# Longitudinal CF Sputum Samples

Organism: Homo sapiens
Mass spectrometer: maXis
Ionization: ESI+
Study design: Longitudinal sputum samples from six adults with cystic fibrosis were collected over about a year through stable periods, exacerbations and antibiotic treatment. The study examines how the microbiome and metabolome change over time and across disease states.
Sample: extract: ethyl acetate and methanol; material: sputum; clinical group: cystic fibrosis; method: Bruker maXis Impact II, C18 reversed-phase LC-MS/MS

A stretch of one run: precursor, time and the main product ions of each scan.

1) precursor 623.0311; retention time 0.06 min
msms = [
    (274.9329, 16),
    (413.9782, 15),
    (455.9849, 20),
    (477.9913, 29),
    (540.0036, 80),
    (558.0127, 23),
    (623.0323, 100)
]

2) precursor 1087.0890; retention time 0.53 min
msms = [
    (120.0840, 3),
    (166.0889, 11),
    (922.0086, 100),
    (923.0146, 21),
    (924.0159, 3)
]

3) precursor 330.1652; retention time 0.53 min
msms = [
    (91.0580, 3),
    (103.0576, 5),
    (107.0521, 3),
    (110.0726, 3),
    (120.0831, 100),
    (121.0874, 11),
    (125.0714, 3),
    (129.1049, 5),
    (149.0626, 3),
    (166.0881, 18),
    (167.0884, 3),
    (195.0789, 3),
    (225.1302, 2)
]

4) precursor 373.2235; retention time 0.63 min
msms = [
    (84.0844, 12),
    (86.1012, 11),
    (120.0838, 13),
    (129.1039, 100),
    (130.1057, 12),
    (132.1029, 8),
    (141.1030, 9),
    (147.1145, 16),
    (187.1097, 7),
    (197.1292, 14),
    (201.1231, 47),
    (202.1246, 9),
    (215.1375, 26),
    (240.1333, 26),
    (241.1322, 10),
    (258.1427, 14),
    (260.1931, 9),
    (371.2256, 23)
]

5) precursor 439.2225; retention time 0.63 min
msms = [
    (110.0750, 35),
    (124.0880, 17),
    (129.1039, 39),
    (132.1021, 20),
    (143.1192, 40),
    (156.0768, 16),
    (199.1099, 30),
    (215.1400, 100),
    (221.1037, 22),
    (227.1022, 24),
    (249.0938, 21),
    (308.1676, 25),
    (352.1942, 16),
    (354.1674, 39),
    (354.6707, 29),
    (356.1464, 24),
    (424.1394, 20),
    (436.2621, 22)
]

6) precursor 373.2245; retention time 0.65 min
msms = [
    (84.0843, 12),
    (86.0992, 9),
    (110.0731, 11),
    (129.1043, 100),
    (130.1088, 11),
    (147.1134, 15),
    (156.1042, 14),
    (187.1465, 10),
    (197.1304, 12),
    (201.1238, 63),
    (215.1392, 10),
    (217.0792, 9),
    (229.1165, 9),
    (240.1328, 43),
    (258.1425, 11),
    (260.1964, 14),
    (371.2310, 11),
    (373.2267, 8)
]

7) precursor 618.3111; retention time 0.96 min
msms = [
    (393.9621, 26),
    (413.9760, 35),
    (540.0059, 100),
    (558.0155, 49)
]

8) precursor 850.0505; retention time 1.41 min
msms = [
    (206.1015, 11),
    (268.1008, 10),
    (354.8803, 5),
    (392.1767, 8),
    (616.7463, 6),
    (646.7203, 7),
    (647.9459, 5),
    (666.6996, 8),
    (667.0106, 10),
    (684.8628, 8),
    (727.3306, 7),
    (727.4034, 7),
    (732.8671, 8),
    (756.8188, 6),
    (808.0033, 100),
    (808.9988, 19),
    (809.9962, 9)
]

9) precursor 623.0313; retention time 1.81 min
msms = [
    (147.9577, 9),
    (243.1315, 10),
    (243.9562, 9),
    (289.9481, 13),
    (331.9532, 10),
    (332.9377, 9),
    (333.9448, 11),
    (334.9532, 10),
    (393.9696, 11),
    (455.9836, 26),
    (475.9915, 47),
    (477.9859, 25),
    (482.8883, 9),
    (540.0076, 79),
    (541.0069, 9),
    (558.0174, 34),
    (559.0189, 9),
    (623.0294, 100)
]

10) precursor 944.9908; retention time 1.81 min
msms = [
    (221.9738, 63),
    (237.0827, 71),
    (254.0615, 63),
    (295.1325, 67),
    (639.5612, 77),
    (665.4653, 70),
    (665.8380, 83),
    (666.8013, 88),
    (685.7309, 86),
    (704.0584, 92),
    (741.1575, 82),
    (754.7122, 80),
    (767.4136, 100),
    (819.5545, 64),
    (848.5284, 62),
    (913.6726, 67)
]

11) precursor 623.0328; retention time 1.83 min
msms = [
    (227.0611, 7),
    (287.9340, 6),
    (302.1705, 6),
    (305.9278, 6),
    (347.9630, 6),
    (351.9519, 7),
    (373.9597, 8),
    (393.9689, 20),
    (415.9641, 6),
    (431.0801, 6),
    (455.9977, 8),
    (475.9959, 9),
    (477.9919, 20),
    (478.9731, 6),
    (540.0040, 57),
    (558.0140, 24),
    (559.0145, 6),
    (623.0327, 100)
]

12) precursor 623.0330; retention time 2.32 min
msms = [
    (125.9902, 9),
    (201.9892, 9),
    (204.9834, 13),
    (267.9416, 15),
    (331.9504, 20),
    (352.9426, 10),
    (393.9706, 27),
    (395.9649, 9),
    (415.9714, 19),
    (418.5138, 11),
    (452.4950, 10),
    (455.9857, 23),
    (475.9989, 32),
    (477.9893, 36),
    (520.0043, 10),
    (540.0068, 94),
    (558.0105, 20),
    (623.0361, 100)
]

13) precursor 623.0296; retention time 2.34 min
msms = [
    (125.9898, 10),
    (310.0071, 8),
    (315.0896, 7),
    (353.9549, 8),
    (376.4051, 7),
    (393.9695, 12),
    (411.9964, 9),
    (413.9631, 8),
    (415.9799, 19),
    (435.0277, 8),
    (455.9870, 10),
    (463.7020, 8),
    (475.9878, 18),
    (477.9802, 20),
    (540.0066, 81),
    (541.0045, 8),
    (558.0151, 12),
    (623.0300, 100)
]

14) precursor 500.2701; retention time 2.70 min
msms = [
    (86.1007, 20),
    (110.0744, 29),
    (129.1046, 100),
    (136.0661, 14),
    (141.1082, 10),
    (197.1278, 15),
    (222.1248, 21),
    (240.1340, 30),
    (241.1343, 12),
    (243.1337, 17),
    (249.0966, 9),
    (261.1404, 10),
    (286.1525, 15),
    (323.1681, 13),
    (369.1770, 32),
    (370.1787, 23),
    (474.2272, 13),
    (500.2677, 12)
]

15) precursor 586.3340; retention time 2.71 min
msms = [
    (86.1020, 10),
    (185.1626, 16),
    (213.1611, 21),
    (215.1385, 9),
    (227.1092, 8),
    (244.1663, 10),
    (245.0849, 7),
    (300.1873, 11),
    (436.7469, 16),
    (437.2486, 7),
    (458.1758, 9),
    (480.2607, 35),
    (480.7702, 11),
    (481.2725, 7),
    (536.7921, 9),
    (552.9949, 7),
    (584.2978, 8),
    (586.3390, 100)
]

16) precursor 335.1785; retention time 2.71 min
msms = [
    (102.0591, 18),
    (105.0377, 14),
    (110.0728, 25),
    (120.0826, 18),
    (129.1031, 15),
    (136.0787, 31),
    (147.0453, 13),
    (159.0910, 14),
    (226.1322, 13),
    (235.1137, 15),
    (236.1171, 28),
    (253.1290, 25),
    (263.1134, 30),
    (264.0917, 14),
    (269.1271, 17),
    (281.1245, 100),
    (282.1264, 26),
    (320.1338, 16)
]

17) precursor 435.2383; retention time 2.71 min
msms = [
    (129.1023, 15),
    (136.0770, 18),
    (147.1101, 17),
    (159.0741, 10),
    (168.0696, 13),
    (169.0985, 11),
    (185.0915, 10),
    (203.1032, 100),
    (211.1472, 13),
    (226.1477, 11),
    (231.0957, 54),
    (244.1644, 24),
    (278.1170, 11),
    (307.1466, 13),
    (325.1844, 20),
    (341.1833, 15),
    (358.2058, 31),
    (396.2216, 22)
]

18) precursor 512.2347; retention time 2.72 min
msms = [
    (110.0732, 48),
    (116.0743, 100),
    (136.0756, 14),
    (157.0623, 10),
    (217.1257, 11),
    (221.1028, 15),
    (229.1590, 24),
    (239.1139, 35),
    (244.0919, 10),
    (249.1005, 14),
    (266.1606, 18),
    (267.1072, 53),
    (286.1113, 10),
    (299.1253, 10),
    (383.1555, 10),
    (403.2193, 11),
    (439.1564, 35),
    (507.7397, 17)
]

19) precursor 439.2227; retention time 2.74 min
msms = [
    (110.0727, 29),
    (116.0750, 15),
    (143.1172, 31),
    (143.1548, 16),
    (171.1120, 18),
    (199.1084, 15),
    (215.1367, 100),
    (221.1035, 31),
    (239.1138, 16),
    (249.1003, 18),
    (267.1082, 34),
    (352.1934, 17),
    (354.1704, 69),
    (354.6724, 62),
    (355.1686, 20),
    (356.1476, 33),
    (378.1381, 27),
    (424.1480, 25)
]

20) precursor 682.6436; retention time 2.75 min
msms = [
    (110.0749, 15),
    (222.1185, 10),
    (229.1561, 10),
    (235.2083, 10),
    (307.1509, 11),
    (343.1973, 13),
    (464.7234, 11),
    (495.2009, 10),
    (528.7149, 11),
    (601.7733, 10),
    (636.8141, 11),
    (643.9533, 12),
    (644.2907, 16),
    (644.7545, 14),
    (644.9658, 12),
    (680.3267, 16),
    (680.7913, 10),
    (682.6451, 100)
]

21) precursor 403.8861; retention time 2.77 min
msms = [
    (84.0846, 18),
    (86.1026, 21),
    (102.0594, 26),
    (110.0748, 54),
    (120.0836, 24),
    (129.1051, 100),
    (136.0792, 29),
    (220.1117, 29),
    (223.1559, 23),
    (227.1033, 35),
    (237.1351, 52),
    (240.1330, 44),
    (251.1551, 19),
    (254.1528, 20),
    (290.1664, 18),
    (328.1518, 17),
    (350.2165, 28),
    (352.1969, 20)
]

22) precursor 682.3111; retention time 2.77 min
msms = [
    (110.0725, 10),
    (217.0805, 10),
    (310.1726, 8),
    (342.1697, 9),
    (402.2035, 9),
    (438.2386, 12),
    (519.2255, 8),
    (572.2434, 9),
    (576.3125, 8),
    (589.7892, 11),
    (637.9497, 11),
    (643.9555, 12),
    (659.7902, 11),
    (676.6415, 12),
    (679.2983, 15),
    (680.2909, 10),
    (680.3361, 12),
    (682.3035, 100)
]

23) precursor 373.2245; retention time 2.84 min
msms = [
    (84.0839, 10),
    (86.1005, 32),
    (102.0593, 18),
    (129.1046, 100),
    (132.0819, 9),
    (141.1042, 14),
    (156.1037, 18),
    (173.1302, 21),
    (195.1128, 9),
    (201.1258, 74),
    (202.1283, 9),
    (215.1367, 14),
    (229.1553, 15),
    (240.1350, 28),
    (243.1678, 13),
    (258.1453, 9),
    (260.1998, 13),
    (276.1455, 9)
]

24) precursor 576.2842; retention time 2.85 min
msms = [
    (86.1015, 5),
    (110.0744, 10),
    (116.0739, 7),
    (129.1021, 14),
    (130.0880, 7),
    (187.0690, 6),
    (229.1533, 17),
    (244.0922, 5),
    (320.1677, 5),
    (320.1888, 5),
    (321.1764, 19),
    (330.1292, 5),
    (348.1643, 38),
    (349.1645, 8),
    (402.6972, 6),
    (471.2350, 8),
    (574.3219, 6),
    (576.2849, 100)
]

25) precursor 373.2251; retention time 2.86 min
msms = [
    (84.0852, 17),
    (86.0996, 13),
    (129.1048, 100),
    (156.1029, 15),
    (173.1290, 9),
    (184.0982, 6),
    (185.0542, 7),
    (201.1236, 72),
    (202.1275, 15),
    (215.1375, 11),
    (222.1216, 6),
    (240.1340, 41),
    (241.1337, 8),
    (258.1434, 16),
    (260.1958, 19),
    (315.7148, 6),
    (371.2287, 8),
    (373.2246, 14)
]

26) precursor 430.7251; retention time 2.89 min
msms = [
    (84.0841, 20),
    (86.1006, 15),
    (102.0568, 13),
    (129.0655, 19),
    (136.0771, 22),
    (155.0828, 15),
    (156.1024, 18),
    (157.1353, 24),
    (166.0903, 19),
    (173.0927, 16),
    (189.0889, 22),
    (199.1073, 15),
    (201.1250, 100),
    (215.1424, 14),
    (217.0774, 13),
    (226.1182, 17),
    (229.1199, 18),
    (229.1517, 15)
]

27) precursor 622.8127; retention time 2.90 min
msms = [
    (201.1228, 8),
    (203.1028, 100),
    (204.1092, 10),
    (214.0892, 8),
    (230.1096, 10),
    (231.0970, 18),
    (342.1376, 9),
    (375.1287, 10),
    (416.2038, 9),
    (453.2875, 10),
    (456.1709, 9),
    (457.1585, 16),
    (464.7175, 8),
    (507.2702, 35),
    (507.7682, 8),
    (512.2542, 10),
    (519.1950, 10),
    (621.2538, 26)
]

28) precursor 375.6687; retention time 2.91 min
msms = [
    (84.0484, 22),
    (84.0849, 17),
    (110.0737, 57),
    (120.0824, 44),
    (129.1044, 100),
    (136.0778, 46),
    (146.0608, 16),
    (155.1181, 16),
    (201.1289, 18),
    (203.0668, 33),
    (215.1385, 48),
    (221.1084, 17),
    (229.1545, 29),
    (240.1351, 35),
    (243.1370, 17),
    (263.1389, 17),
    (350.1741, 17),
    (371.2300, 18)
]

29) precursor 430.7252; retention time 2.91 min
msms = [
    (129.0712, 15),
    (129.1035, 28),
    (136.0773, 17),
    (155.0826, 12),
    (156.1050, 13),
    (166.0914, 13),
    (173.1284, 28),
    (197.1265, 15),
    (201.1227, 100),
    (202.0852, 12),
    (202.1254, 14),
    (205.0923, 13),
    (215.1396, 41),
    (216.1317, 15),
    (226.1188, 14),
    (229.1253, 13),
    (243.1310, 15),
    (422.2217, 12)
]

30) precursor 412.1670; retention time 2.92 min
msms = [
    (84.0847, 24),
    (110.0768, 37),
    (116.0738, 18),
    (120.0818, 23),
    (129.1013, 20),
    (136.0839, 23),
    (146.0595, 18),
    (147.1120, 18),
    (165.0526, 21),
    (170.0611, 30),
    (173.0956, 24),
    (201.1237, 100),
    (202.1259, 16),
    (203.0685, 18),
    (229.1540, 22),
    (267.1081, 22),
    (286.1472, 20),
    (371.2337, 15)
]

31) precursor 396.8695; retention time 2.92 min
msms = [
    (110.0731, 22),
    (120.0842, 100),
    (121.0885, 10),
    (129.1045, 26),
    (130.0870, 8),
    (130.1010, 10),
    (147.1143, 11),
    (156.0845, 12),
    (173.1282, 16),
    (181.0581, 9),
    (187.1465, 10),
    (195.0878, 15),
    (197.1318, 9),
    (198.0926, 8),
    (201.1228, 30),
    (215.1360, 9),
    (225.0962, 16),
    (395.1955, 13)
]

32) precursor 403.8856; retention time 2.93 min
msms = [
    (84.0863, 18),
    (110.0737, 47),
    (120.0828, 19),
    (129.1047, 100),
    (136.0775, 15),
    (166.0618, 36),
    (209.1391, 11),
    (216.1340, 10),
    (220.1100, 16),
    (222.1236, 16),
    (237.1335, 57),
    (238.1395, 12),
    (240.1313, 39),
    (251.1509, 21),
    (290.1612, 10),
    (316.1760, 10),
    (350.2166, 24),
    (380.1854, 10)
]

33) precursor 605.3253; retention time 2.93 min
msms = [
    (129.1040, 9),
    (136.0781, 13),
    (166.0596, 17),
    (220.1078, 10),
    (237.1332, 39),
    (238.1346, 17),
    (243.1319, 9),
    (247.1321, 8),
    (279.1345, 8),
    (340.1469, 13),
    (350.2144, 24),
    (358.1625, 23),
    (451.2581, 14),
    (452.2642, 9),
    (547.3011, 9),
    (603.2861, 14),
    (603.3210, 28),
    (605.3254, 100)
]

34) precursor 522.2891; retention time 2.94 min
msms = [
    (86.1005, 15),
    (120.0812, 18),
    (129.1040, 25),
    (141.1026, 12),
    (166.0852, 12),
    (185.0932, 13),
    (185.1639, 100),
    (201.1225, 13),
    (203.1016, 13),
    (213.1613, 57),
    (229.1551, 19),
    (258.1407, 13),
    (372.6942, 32),
    (373.1875, 16),
    (416.2062, 16),
    (416.7101, 15),
    (513.2724, 21),
    (522.2955, 12)
]

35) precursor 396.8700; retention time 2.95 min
msms = [
    (84.0513, 13),
    (84.0841, 16),
    (103.0567, 15),
    (110.0753, 37),
    (120.0830, 100),
    (121.0864, 11),
    (129.1032, 39),
    (130.0892, 22),
    (136.0767, 17),
    (141.0999, 9),
    (173.1288, 9),
    (187.1454, 11),
    (197.1019, 9),
    (201.1224, 39),
    (235.1164, 11),
    (248.1383, 10),
    (353.1523, 13),
    (356.2032, 10)
]

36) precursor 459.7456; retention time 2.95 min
msms = [
    (86.1017, 66),
    (116.0730, 27),
    (118.0881, 39),
    (120.0800, 26),
    (130.0887, 51),
    (159.0762, 29),
    (175.1066, 52),
    (200.1400, 40),
    (201.1239, 62),
    (203.1020, 30),
    (215.1393, 100),
    (231.0891, 28),
    (233.1523, 27),
    (238.1215, 27),
    (272.1632, 38),
    (357.1993, 27),
    (405.7186, 29),
    (428.7260, 40)
]

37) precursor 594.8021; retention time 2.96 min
msms = [
    (102.0585, 18),
    (110.0749, 16),
    (189.0852, 16),
    (197.1271, 24),
    (229.1205, 17),
    (242.1481, 19),
    (247.1401, 17),
    (284.1630, 18),
    (298.1386, 24),
    (343.1516, 18),
    (375.2215, 19),
    (380.1915, 19),
    (415.1854, 19),
    (424.2640, 19),
    (589.3364, 17),
    (592.3113, 32),
    (593.2764, 25),
    (594.8015, 100)
]

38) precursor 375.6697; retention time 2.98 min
msms = [
    (84.0850, 28),
    (102.0590, 16),
    (104.0555, 13),
    (110.0725, 38),
    (120.0842, 15),
    (129.1045, 100),
    (132.1068, 17),
    (136.0796, 13),
    (143.0460, 15),
    (185.0572, 31),
    (201.1235, 14),
    (203.0673, 22),
    (215.1399, 13),
    (219.0825, 22),
    (240.1356, 42),
    (258.1555, 16),
    (260.1967, 22),
    (353.2082, 13)
]

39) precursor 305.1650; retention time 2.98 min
msms = [
    (84.0866, 16),
    (103.0559, 8),
    (129.1047, 100),
    (130.1082, 11),
    (155.1224, 10),
    (157.0976, 8),
    (159.0871, 9),
    (173.1287, 45),
    (184.1091, 26),
    (191.0905, 8),
    (209.0916, 35),
    (226.1178, 19),
    (227.1218, 9),
    (241.1287, 10),
    (244.1274, 22),
    (245.1300, 8),
    (262.1392, 8),
    (275.1097, 9)
]

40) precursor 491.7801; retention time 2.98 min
msms = [
    (86.1022, 53),
    (110.0729, 53),
    (129.1033, 60),
    (132.1015, 35),
    (156.0770, 45),
    (187.1436, 88),
    (197.1292, 89),
    (201.1243, 56),
    (215.1391, 86),
    (229.1172, 41),
    (230.1141, 52),
    (231.0999, 100),
    (242.1455, 40),
    (243.1329, 65),
    (244.1650, 57),
    (263.1383, 77),
    (325.1837, 77),
    (326.1685, 39)
]

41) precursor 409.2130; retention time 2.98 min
msms = [
    (110.0740, 65),
    (120.0849, 18),
    (129.1053, 46),
    (130.1076, 14),
    (132.1049, 14),
    (136.0769, 32),
    (164.0811, 13),
    (166.0863, 16),
    (181.1073, 22),
    (182.0823, 16),
    (183.1159, 13),
    (201.1237, 100),
    (209.1061, 15),
    (215.1411, 12),
    (229.1182, 19),
    (251.1056, 22),
    (267.1124, 14),
    (386.1751, 13)
]

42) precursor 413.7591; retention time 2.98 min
msms = [
    (84.0835, 18),
    (86.1007, 23),
    (120.0871, 15),
    (129.1039, 41),
    (136.0758, 17),
    (141.0671, 13),
    (159.0905, 18),
    (187.1064, 26),
    (197.1251, 15),
    (200.1048, 15),
    (215.1396, 100),
    (229.1495, 25),
    (253.1630, 15),
    (286.1704, 13),
    (307.1630, 14),
    (355.2128, 18),
    (398.2831, 17),
    (405.2469, 18)
]

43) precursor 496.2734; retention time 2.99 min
msms = [
    (110.0749, 57),
    (120.0815, 56),
    (129.1050, 59),
    (136.0769, 82),
    (157.0635, 80),
    (171.1132, 41),
    (185.1629, 49),
    (187.1104, 59),
    (201.1266, 72),
    (215.1374, 87),
    (216.1428, 47),
    (251.1496, 96),
    (268.1375, 46),
    (391.2514, 43),
    (424.8893, 48),
    (425.2288, 96),
    (456.2908, 76),
    (496.2719, 100)
]

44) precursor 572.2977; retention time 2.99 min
msms = [
    (129.1044, 26),
    (203.1022, 41),
    (215.1408, 26),
    (229.1538, 100),
    (231.0973, 22),
    (291.1469, 62),
    (292.1505, 21),
    (313.1771, 24),
    (327.1700, 24),
    (337.6960, 22),
    (345.1469, 25),
    (426.1994, 25),
    (464.7144, 44),
    (465.2276, 22),
    (507.2675, 42),
    (507.7668, 27),
    (561.7805, 22),
    (572.3051, 31)
]

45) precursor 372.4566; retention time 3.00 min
msms = [
    (84.0865, 19),
    (86.1008, 43),
    (110.0743, 100),
    (120.0820, 29),
    (121.0868, 19),
    (129.1025, 45),
    (147.1133, 23),
    (157.0620, 30),
    (173.1290, 63),
    (181.1075, 26),
    (183.1134, 37),
    (197.1288, 32),
    (201.1219, 55),
    (209.1042, 57),
    (229.1545, 30),
    (243.1307, 25),
    (266.1565, 20),
    (366.1784, 24)
]

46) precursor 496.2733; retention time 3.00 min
msms = [
    (110.0754, 61),
    (120.0839, 53),
    (129.1042, 32),
    (136.0771, 52),
    (155.0820, 25),
    (156.0775, 40),
    (182.0789, 26),
    (201.1217, 49),
    (215.1397, 100),
    (251.1436, 27),
    (264.1395, 26),
    (266.1274, 26),
    (279.1416, 27),
    (399.2403, 34),
    (424.8962, 27),
    (425.2320, 34),
    (493.2676, 30),
    (496.2766, 95)
]

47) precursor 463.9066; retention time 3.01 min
msms = [
    (87.0585, 17),
    (102.0584, 18),
    (110.0741, 52),
    (116.0758, 19),
    (120.0812, 32),
    (129.1050, 42),
    (136.0768, 28),
    (197.1279, 17),
    (199.0719, 30),
    (201.1225, 37),
    (215.1394, 100),
    (216.0945, 18),
    (217.0851, 31),
    (263.1404, 20),
    (267.1053, 29),
    (354.6699, 25),
    (408.1853, 18),
    (454.2386, 40)
]

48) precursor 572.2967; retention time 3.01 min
msms = [
    (120.0854, 25),
    (129.1046, 39),
    (203.1051, 48),
    (229.1558, 67),
    (231.0969, 65),
    (243.1295, 26),
    (245.0751, 34),
    (291.1443, 100),
    (292.1487, 30),
    (313.1891, 25),
    (416.1965, 46),
    (442.2242, 33),
    (456.2071, 30),
    (464.7252, 65),
    (490.2862, 24),
    (507.2647, 44),
    (507.7617, 38),
    (525.2609, 26)
]

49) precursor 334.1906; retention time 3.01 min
msms = [
    (86.1019, 14),
    (110.0747, 37),
    (119.0505, 14),
    (120.0822, 34),
    (129.1049, 51),
    (130.0863, 14),
    (135.0703, 16),
    (136.0790, 74),
    (147.1132, 20),
    (156.0775, 100),
    (174.0910, 14),
    (192.1005, 28),
    (235.1174, 36),
    (237.1241, 24),
    (239.1105, 28),
    (251.0998, 18),
    (253.1330, 39),
    (322.1525, 18)
]

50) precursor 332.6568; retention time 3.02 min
msms = [
    (84.0495, 16),
    (84.0852, 24),
    (110.0733, 41),
    (116.0726, 18),
    (120.0833, 42),
    (129.0689, 14),
    (129.1043, 53),
    (136.0773, 69),
    (156.0789, 100),
    (169.1323, 16),
    (188.0709, 12),
    (192.1026, 24),
    (197.1297, 26),
    (235.1185, 35),
    (237.1224, 35),
    (240.1344, 18),
    (253.1306, 42),
    (277.1551, 12)
]

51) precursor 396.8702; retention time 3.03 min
msms = [
    (100.0413, 10),
    (103.0570, 19),
    (110.0752, 48),
    (115.0895, 13),
    (120.0829, 100),
    (129.1051, 24),
    (130.0891, 20),
    (156.0764, 10),
    (181.1045, 12),
    (191.1194, 9),
    (201.1287, 17),
    (231.1109, 10),
    (235.1127, 19),
    (240.1378, 11),
    (258.1163, 10),
    (282.1552, 11),
    (307.8085, 9),
    (394.1562, 9)
]

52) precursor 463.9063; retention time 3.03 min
msms = [
    (110.0739, 21),
    (120.0832, 49),
    (136.0797, 25),
    (143.1255, 15),
    (146.0625, 17),
    (171.1152, 16),
    (173.0903, 20),
    (183.1521, 19),
    (201.1228, 34),
    (215.1395, 100),
    (216.0951, 17),
    (216.1373, 16),
    (226.1108, 16),
    (228.1332, 15),
    (231.1092, 18),
    (243.1369, 22),
    (405.7286, 21),
    (454.2469, 16)
]

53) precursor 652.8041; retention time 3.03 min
msms = [
    (129.1032, 5),
    (187.1081, 7),
    (201.1228, 5),
    (215.1376, 4),
    (229.1196, 7),
    (244.1296, 6),
    (276.1526, 6),
    (356.1514, 4),
    (373.1706, 4),
    (389.2396, 3),
    (464.7362, 4),
    (521.7568, 5),
    (530.7303, 3),
    (639.2643, 4),
    (640.2896, 4),
    (649.3898, 3),
    (651.2639, 7),
    (652.8021, 100)
]

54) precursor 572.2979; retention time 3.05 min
msms = [
    (129.1050, 18),
    (203.1018, 28),
    (229.1529, 19),
    (231.0988, 16),
    (291.1429, 100),
    (292.1464, 36),
    (313.1888, 13),
    (337.6898, 15),
    (416.1979, 11),
    (442.2218, 19),
    (447.1982, 13),
    (456.2137, 20),
    (464.7190, 42),
    (465.2249, 13),
    (507.2640, 30),
    (507.7652, 12),
    (521.2583, 15),
    (543.2761, 13)
]

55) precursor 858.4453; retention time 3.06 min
msms = [
    (366.1473, 6),
    (385.2481, 10),
    (401.2013, 9),
    (452.0664, 6),
    (517.2486, 9),
    (522.2391, 6),
    (589.2640, 7),
    (709.2586, 7),
    (796.3495, 6),
    (821.7886, 8),
    (826.4329, 7),
    (853.8445, 10),
    (854.3857, 6),
    (855.3584, 11),
    (855.3980, 9),
    (856.3492, 9),
    (856.4697, 7),
    (858.4404, 100)
]

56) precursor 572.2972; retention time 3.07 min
msms = [
    (129.1047, 59),
    (183.1490, 26),
    (185.0910, 33),
    (203.1027, 100),
    (215.1387, 24),
    (216.1364, 38),
    (229.1529, 67),
    (231.0959, 65),
    (291.1447, 93),
    (313.1860, 26),
    (337.6906, 25),
    (416.1951, 33),
    (442.2286, 64),
    (464.7236, 72),
    (465.2188, 33),
    (507.2704, 42),
    (521.2610, 36),
    (543.2778, 41)
]

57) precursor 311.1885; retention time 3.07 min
msms = [
    (86.1008, 39),
    (110.0745, 61),
    (119.0507, 9),
    (120.0827, 21),
    (129.1048, 33),
    (157.1345, 26),
    (162.1049, 19),
    (166.0621, 33),
    (181.1128, 20),
    (207.1238, 33),
    (209.1014, 55),
    (219.0866, 9),
    (222.1183, 10),
    (227.1189, 15),
    (235.1201, 100),
    (236.1215, 9),
    (237.0974, 10),
    (306.1613, 17)
]

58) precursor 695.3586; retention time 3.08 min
msms = [
    (116.0729, 10),
    (229.1548, 11),
    (241.0852, 10),
    (279.1413, 10),
    (366.1664, 10),
    (383.2215, 12),
    (429.2160, 10),
    (481.2080, 26),
    (515.2216, 11),
    (564.2732, 12),
    (574.7866, 13),
    (679.3183, 12),
    (679.3606, 10),
    (692.3071, 16),
    (692.3559, 16),
    (693.3300, 33),
    (693.3915, 13),
    (695.3576, 100)
]

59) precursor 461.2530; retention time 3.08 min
msms = [
    (86.0989, 39),
    (110.0758, 31),
    (120.0819, 31),
    (129.1044, 40),
    (150.0628, 31),
    (155.0819, 33),
    (182.0804, 26),
    (187.1071, 25),
    (197.1308, 23),
    (201.1231, 100),
    (203.1401, 26),
    (215.1411, 66),
    (216.1435, 27),
    (229.1199, 30),
    (231.0964, 32),
    (233.1508, 26),
    (247.1256, 30),
    (267.1172, 26)
]

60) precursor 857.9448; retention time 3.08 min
msms = [
    (204.0890, 4),
    (215.0563, 3),
    (415.1391, 2),
    (456.1895, 3),
    (520.2620, 2),
    (539.2386, 4),
    (613.2023, 3),
    (668.3762, 3),
    (701.8028, 3),
    (741.8745, 3),
    (763.8405, 3),
    (772.8727, 3),
    (798.8220, 4),
    (807.9098, 4),
    (853.8064, 2),
    (855.4049, 9),
    (856.4382, 8),
    (857.9435, 100)
]

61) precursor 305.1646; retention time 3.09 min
msms = [
    (84.0840, 37),
    (86.0995, 10),
    (103.0588, 6),
    (110.0749, 8),
    (120.0836, 20),
    (126.0934, 6),
    (128.1081, 13),
    (129.1043, 100),
    (130.1076, 14),
    (139.0878, 6),
    (173.1290, 43),
    (181.1010, 5),
    (184.1074, 15),
    (199.1079, 7),
    (209.0929, 37),
    (210.0950, 5),
    (226.1191, 19),
    (244.1277, 6)
]

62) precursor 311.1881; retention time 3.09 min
msms = [
    (86.1019, 21),
    (110.0739, 98),
    (111.0781, 9),
    (120.0807, 15),
    (136.0826, 18),
    (138.0611, 9),
    (156.0783, 9),
    (157.1356, 37),
    (166.0601, 26),
    (181.1100, 28),
    (189.1088, 8),
    (207.1224, 32),
    (209.1027, 39),
    (225.1669, 9),
    (235.1167, 100),
    (236.1206, 12),
    (237.0959, 10),
    (286.1355, 11)
]

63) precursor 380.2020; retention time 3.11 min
msms = [
    (86.1002, 49),
    (110.0733, 39),
    (112.0894, 15),
    (120.0824, 79),
    (121.0868, 16),
    (129.1054, 43),
    (136.0784, 24),
    (141.1058, 19),
    (156.0781, 25),
    (159.0941, 24),
    (175.0867, 23),
    (185.0933, 30),
    (186.1241, 21),
    (201.1243, 100),
    (223.1551, 27),
    (229.1140, 18),
    (235.1121, 32),
    (263.1416, 28)
]

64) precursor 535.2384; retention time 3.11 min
msms = [
    (120.0789, 11),
    (155.0817, 12),
    (175.0872, 12),
    (181.0661, 12),
    (185.0944, 17),
    (201.1225, 27),
    (205.0994, 16),
    (235.1064, 100),
    (258.1422, 12),
    (263.0996, 12),
    (263.1382, 18),
    (342.0961, 14),
    (447.8721, 21),
    (448.2126, 13),
    (448.5364, 12),
    (488.7283, 12),
    (532.2384, 10),
    (532.6566, 16)
]

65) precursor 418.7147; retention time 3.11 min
msms = [
    (86.1010, 15),
    (110.0741, 46),
    (120.0825, 47),
    (127.0894, 13),
    (129.1038, 31),
    (136.0759, 30),
    (141.1047, 15),
    (143.1215, 27),
    (166.0883, 15),
    (172.0722, 13),
    (173.1317, 16),
    (183.1138, 19),
    (187.1451, 100),
    (199.1801, 24),
    (215.1386, 25),
    (243.1324, 16),
    (284.1246, 13),
    (323.1855, 15)
]

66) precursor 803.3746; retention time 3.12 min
msms = [
    (217.0830, 18),
    (283.1223, 18),
    (329.1479, 21),
    (355.1966, 22),
    (415.2484, 46),
    (416.2487, 16),
    (424.2217, 20),
    (442.2233, 19),
    (472.2746, 19),
    (555.2058, 36),
    (559.3096, 38),
    (573.2225, 18),
    (640.2908, 24),
    (650.2715, 28),
    (668.2819, 100),
    (669.2907, 32),
    (686.2950, 57),
    (803.3777, 49)
]

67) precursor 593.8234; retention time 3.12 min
msms = [
    (129.1068, 21),
    (183.1130, 30),
    (215.1382, 24),
    (229.1163, 100),
    (235.1092, 20),
    (247.1294, 22),
    (258.1037, 30),
    (285.1591, 31),
    (293.1124, 19),
    (330.1647, 21),
    (355.2341, 19),
    (370.2481, 22),
    (406.7332, 27),
    (415.2489, 35),
    (459.2099, 32),
    (535.2790, 22),
    (535.7789, 33),
    (593.8231, 31)
]

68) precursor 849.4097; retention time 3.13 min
msms = [
    (229.1525, 3),
    (320.1645, 5),
    (348.1692, 12),
    (443.2314, 3),
    (502.2451, 15),
    (524.2575, 3),
    (543.2647, 3),
    (560.2416, 8),
    (577.2432, 3),
    (586.3248, 4),
    (627.3242, 3),
    (639.3133, 6),
    (661.2971, 4),
    (675.3419, 3),
    (718.3208, 5),
    (754.2803, 3),
    (808.0017, 22),
    (849.4095, 100)
]

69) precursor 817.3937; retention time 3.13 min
msms = [
    (201.1202, 11),
    (205.1200, 9),
    (227.1020, 15),
    (284.1198, 14),
    (298.1419, 10),
    (302.1331, 20),
    (385.1667, 11),
    (399.1865, 19),
    (401.2015, 100),
    (402.2040, 22),
    (403.1821, 67),
    (415.2225, 12),
    (502.2452, 9),
    (516.2589, 9),
    (517.2883, 9),
    (553.2526, 11),
    (815.3726, 10),
    (817.3929, 16)
]

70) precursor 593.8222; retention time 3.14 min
msms = [
    (118.0864, 33),
    (129.1027, 76),
    (132.1044, 41),
    (171.1149, 34),
    (183.1123, 38),
    (229.1169, 85),
    (247.1309, 71),
    (259.0988, 30),
    (406.2427, 29),
    (406.7310, 38),
    (415.2433, 31),
    (483.3309, 54),
    (526.7650, 34),
    (535.2933, 52),
    (591.8048, 45),
    (592.2736, 40),
    (592.3091, 46),
    (593.8220, 100)
]

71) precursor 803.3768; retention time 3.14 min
msms = [
    (311.1395, 17),
    (337.1924, 13),
    (389.1263, 23),
    (415.2561, 70),
    (424.2159, 21),
    (442.2316, 16),
    (472.2739, 26),
    (555.2150, 17),
    (559.3061, 30),
    (573.2064, 17),
    (640.2994, 15),
    (651.2814, 15),
    (668.2850, 62),
    (669.2938, 41),
    (686.3000, 46),
    (687.3025, 16),
    (801.4092, 15),
    (803.3820, 100)
]

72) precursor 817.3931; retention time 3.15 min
msms = [
    (186.0869, 9),
    (201.1279, 10),
    (213.0882, 10),
    (229.1182, 20),
    (230.1119, 13),
    (279.1286, 8),
    (284.1223, 19),
    (285.1254, 8),
    (298.1401, 12),
    (399.1877, 19),
    (401.2013, 100),
    (402.2085, 20),
    (403.1794, 27),
    (404.1774, 9),
    (502.2473, 8),
    (700.2988, 8),
    (814.4240, 8),
    (817.3995, 35)
]

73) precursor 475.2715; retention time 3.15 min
msms = [
    (84.0485, 35),
    (102.0601, 20),
    (110.0749, 40),
    (120.0825, 22),
    (129.1050, 60),
    (130.0712, 18),
    (136.0800, 19),
    (159.0910, 42),
    (170.0621, 47),
    (173.0934, 17),
    (183.1133, 37),
    (187.1492, 19),
    (195.0799, 17),
    (201.1241, 100),
    (215.1383, 54),
    (229.1205, 20),
    (233.1502, 17),
    (243.1322, 19)
]

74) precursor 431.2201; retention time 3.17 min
msms = [
    (86.1019, 20),
    (110.0735, 22),
    (120.0694, 16),
    (129.1052, 37),
    (136.0783, 17),
    (173.1232, 23),
    (185.1278, 19),
    (189.1215, 17),
    (201.1228, 100),
    (215.1381, 32),
    (217.1412, 17),
    (226.1549, 15),
    (229.1170, 32),
    (230.1183, 18),
    (231.0984, 22),
    (243.1317, 21),
    (244.1360, 20),
    (384.1465, 18)
]
